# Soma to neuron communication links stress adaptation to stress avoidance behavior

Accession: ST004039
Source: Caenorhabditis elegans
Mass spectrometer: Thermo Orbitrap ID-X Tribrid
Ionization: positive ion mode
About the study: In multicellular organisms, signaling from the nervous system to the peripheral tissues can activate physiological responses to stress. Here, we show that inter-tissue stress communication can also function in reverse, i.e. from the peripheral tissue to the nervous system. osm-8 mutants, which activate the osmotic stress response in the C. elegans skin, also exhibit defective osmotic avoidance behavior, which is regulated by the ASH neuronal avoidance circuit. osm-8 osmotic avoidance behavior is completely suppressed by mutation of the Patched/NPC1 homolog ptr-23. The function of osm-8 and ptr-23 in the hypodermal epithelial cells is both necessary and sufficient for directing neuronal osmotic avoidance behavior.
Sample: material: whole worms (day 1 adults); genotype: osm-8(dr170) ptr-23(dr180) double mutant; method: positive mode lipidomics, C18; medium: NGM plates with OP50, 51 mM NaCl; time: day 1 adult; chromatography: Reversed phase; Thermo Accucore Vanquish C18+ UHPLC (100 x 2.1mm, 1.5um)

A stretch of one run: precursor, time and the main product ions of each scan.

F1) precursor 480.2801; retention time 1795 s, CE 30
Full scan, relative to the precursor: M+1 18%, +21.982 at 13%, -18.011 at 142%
{"ms2": [[79.3125,100],[88.1119,96],[93.6735,83],[101.6298,89],[118.8110,88],[389.8891,89]]}

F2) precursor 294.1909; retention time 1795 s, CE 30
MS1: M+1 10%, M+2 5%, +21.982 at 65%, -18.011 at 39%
{"ms2": [[57.8833,95],[145.2782,84],[154.7357,100]]}

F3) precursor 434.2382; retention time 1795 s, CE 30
{"ms2": [[54.9997,33],[74.0964,100],[88.1120,63],[97.0652,61],[99.0449,36],[155.9491,38],[254.7210,39],[315.8464,37]]}

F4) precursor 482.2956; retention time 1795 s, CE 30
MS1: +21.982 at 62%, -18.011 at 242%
{"ms2": [[64.0276,79],[171.9101,89],[187.8716,89],[308.3736,100],[364.7507,86],[392.4444,88]]}

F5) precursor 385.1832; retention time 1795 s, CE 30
{"ms2": [[50.9570,56],[73.0891,60],[88.1114,75],[97.0646,100],[109.0641,56],[123.0419,64],[137.0579,84],[187.8255,68]]}

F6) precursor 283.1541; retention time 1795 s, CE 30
{"ms2": [[104.9922,100],[109.0655,54],[123.0801,78]]}

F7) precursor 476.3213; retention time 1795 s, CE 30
{"ms2": [[59.0604,55],[88.1121,100],[102.1273,51],[318.1936,56]]}

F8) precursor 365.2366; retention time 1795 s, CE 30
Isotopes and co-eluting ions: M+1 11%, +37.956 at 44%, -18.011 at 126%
{"ms2": [[90.7850,58],[104.9923,100],[182.4634,66],[187.0800,59]]}

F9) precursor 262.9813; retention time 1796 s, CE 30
{"ms2": [[104.9922,100],[131.4946,21],[169.0859,34]]}

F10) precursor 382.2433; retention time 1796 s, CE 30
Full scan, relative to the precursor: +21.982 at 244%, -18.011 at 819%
{"ms2": [[52.4007,100],[84.3356,83],[92.9734,85],[189.3429,93],[206.8239,82]]}

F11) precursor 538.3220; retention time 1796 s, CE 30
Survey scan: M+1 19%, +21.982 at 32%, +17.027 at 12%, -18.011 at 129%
{"ms2": [[74.1077,81],[168.9202,100],[179.1093,98],[280.8190,79]]}

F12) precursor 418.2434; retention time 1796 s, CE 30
{"ms2": [[59.0604,85],[65.9601,52],[74.0965,79],[88.1119,100],[97.0645,63],[193.8466,51],[203.7762,49]]}

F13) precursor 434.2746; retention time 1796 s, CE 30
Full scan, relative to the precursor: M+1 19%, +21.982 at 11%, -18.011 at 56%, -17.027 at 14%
{"ms2": [[74.0963,69],[88.1118,100],[119.1193,30],[133.0638,34],[377.4412,32]]}

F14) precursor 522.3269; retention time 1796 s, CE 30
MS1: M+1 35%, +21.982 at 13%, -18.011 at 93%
{"ms2": [[63.0981,58],[98.2718,78],[123.0805,100],[144.6606,71],[295.1636,67],[309.5281,72]]}

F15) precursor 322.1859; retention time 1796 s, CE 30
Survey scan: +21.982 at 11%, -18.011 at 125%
{"ms2": [[109.5195,89],[113.9378,89],[140.2179,100],[227.9419,94]]}

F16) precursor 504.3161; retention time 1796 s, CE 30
{"ms2": [[88.1119,100],[95.9009,31],[121.1013,31],[238.9773,36]]}

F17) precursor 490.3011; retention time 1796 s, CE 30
{"ms2": [[82.8150,45],[83.4527,38],[88.1119,100],[115.0753,50]]}

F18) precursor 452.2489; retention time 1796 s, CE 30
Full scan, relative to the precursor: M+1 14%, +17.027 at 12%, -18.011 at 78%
{"ms2": [[54.9561,89],[64.4490,100],[252.0736,92]]}

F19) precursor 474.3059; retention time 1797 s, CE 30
{"ms2": [[59.0602,83],[63.0564,38],[88.1120,100],[97.0640,43],[444.5298,41]]}

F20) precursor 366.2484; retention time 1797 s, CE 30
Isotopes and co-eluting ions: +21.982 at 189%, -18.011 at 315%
{"ms2": [[51.0349,100],[58.0090,82],[71.3281,86],[97.0648,98],[133.7113,80]]}

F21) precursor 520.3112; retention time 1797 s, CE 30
{"ms2": [[88.1120,100],[101.0595,42],[123.0807,63],[280.6951,47],[509.4170,44]]}

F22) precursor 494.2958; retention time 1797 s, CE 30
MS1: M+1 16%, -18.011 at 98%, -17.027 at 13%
{"ms2": [[74.0962,97],[190.9668,95],[227.1221,100],[425.7741,91]]}

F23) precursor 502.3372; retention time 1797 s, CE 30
{"ms2": [[54.7424,64],[59.0603,77],[88.1117,100],[95.6004,90],[109.5996,76]]}

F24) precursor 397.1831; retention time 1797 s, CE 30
{"ms2": [[57.9091,98],[157.1888,100],[217.8919,91],[331.2521,75]]}

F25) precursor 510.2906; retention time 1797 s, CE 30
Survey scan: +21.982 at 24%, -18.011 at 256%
{"ms2": [[61.6406,87],[67.9831,88],[74.3405,100],[85.7933,92],[87.9233,85],[97.5234,91],[97.5472,94],[143.1988,82],[185.1348,83]]}

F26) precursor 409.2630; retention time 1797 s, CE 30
{"ms2": [[56.0046,79],[74.2809,80],[88.5222,88],[93.6800,92],[138.6027,80],[195.0982,100],[274.1336,83]]}

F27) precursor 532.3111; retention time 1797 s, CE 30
{"ms2": [[74.0960,60],[88.1120,100],[154.1491,54],[341.2714,63],[381.9856,65]]}

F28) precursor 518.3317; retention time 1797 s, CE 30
{"ms2": [[65.2365,50],[72.0640,52],[88.1120,100],[158.7096,57],[179.7572,53]]}

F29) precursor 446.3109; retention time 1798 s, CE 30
{"ms2": [[58.4518,37],[77.3467,47],[85.1276,36],[88.1120,100],[101.6842,36],[111.3768,37],[162.4805,38],[184.5447,43],[300.5117,41]]}

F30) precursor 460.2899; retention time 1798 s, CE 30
{"ms2": [[56.4623,52],[88.0182,54],[88.1118,100],[102.1277,57]]}

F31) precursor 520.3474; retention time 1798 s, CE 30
{"ms2": [[56.7526,38],[58.6110,39],[88.1120,100],[195.1647,43]]}

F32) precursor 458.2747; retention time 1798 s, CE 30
{"ms2": [[56.0968,46],[56.6344,57],[88.1118,100],[88.8267,51],[153.0245,45],[205.5341,52],[316.1406,59]]}

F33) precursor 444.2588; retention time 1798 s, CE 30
{"ms2": [[88.1118,100],[221.8539,34],[241.1560,36],[299.7007,37],[361.0439,35]]}

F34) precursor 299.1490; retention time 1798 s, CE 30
{"ms2": [[56.9777,81],[69.0196,93],[172.9567,82],[190.0727,85],[299.1449,100]]}

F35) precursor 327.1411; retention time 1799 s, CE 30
{"ms2": [[84.1330,96],[86.2664,80],[96.3204,93],[97.9825,83],[132.3618,100],[149.5851,93]]}

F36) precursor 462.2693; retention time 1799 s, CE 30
{"ms2": [[88.1117,100],[98.9664,63],[99.0439,86],[123.0802,55]]}

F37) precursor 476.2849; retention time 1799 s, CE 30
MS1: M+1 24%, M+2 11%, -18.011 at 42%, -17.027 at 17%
{"ms2": [[59.0604,97],[88.1116,100],[123.0807,100],[183.1426,57],[227.0029,58],[425.1053,66]]}

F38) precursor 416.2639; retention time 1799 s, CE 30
{"ms2": [[53.0440,41],[74.0960,39],[88.1118,100],[183.7805,42],[238.1208,39],[238.9714,39]]}

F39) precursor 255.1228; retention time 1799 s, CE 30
{"ms2": [[85.0662,48],[109.1002,56],[111.0437,100],[123.1175,54],[149.8202,55],[167.1068,52],[176.8283,48],[203.7796,52],[251.0024,51],[252.8896,51],[255.1237,59]]}

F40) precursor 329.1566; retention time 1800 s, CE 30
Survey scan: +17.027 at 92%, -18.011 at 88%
{"ms2": [[60.9627,90],[99.5629,89],[158.6400,100]]}

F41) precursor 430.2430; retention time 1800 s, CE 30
{"ms2": [[74.0965,48],[88.1120,100],[101.0098,43],[120.1595,43],[127.1083,47],[263.2033,42]]}

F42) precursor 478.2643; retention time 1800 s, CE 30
{"ms2": [[59.0602,100],[76.1101,58],[97.0644,88],[99.0438,94],[100.8703,55],[101.0596,70]]}

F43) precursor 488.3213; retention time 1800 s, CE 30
{"ms2": [[63.4834,77],[75.7914,64],[88.1119,100],[150.3711,67],[182.7716,78],[193.5687,64],[313.6554,61],[453.6266,75]]}

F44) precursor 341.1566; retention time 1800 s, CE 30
{"ms2": [[63.9198,98],[291.0711,100],[316.7828,94],[341.1530,93]]}

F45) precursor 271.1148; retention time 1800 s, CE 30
{"ms2": [[58.9289,62],[113.0602,63],[149.1320,100],[255.1222,67]]}
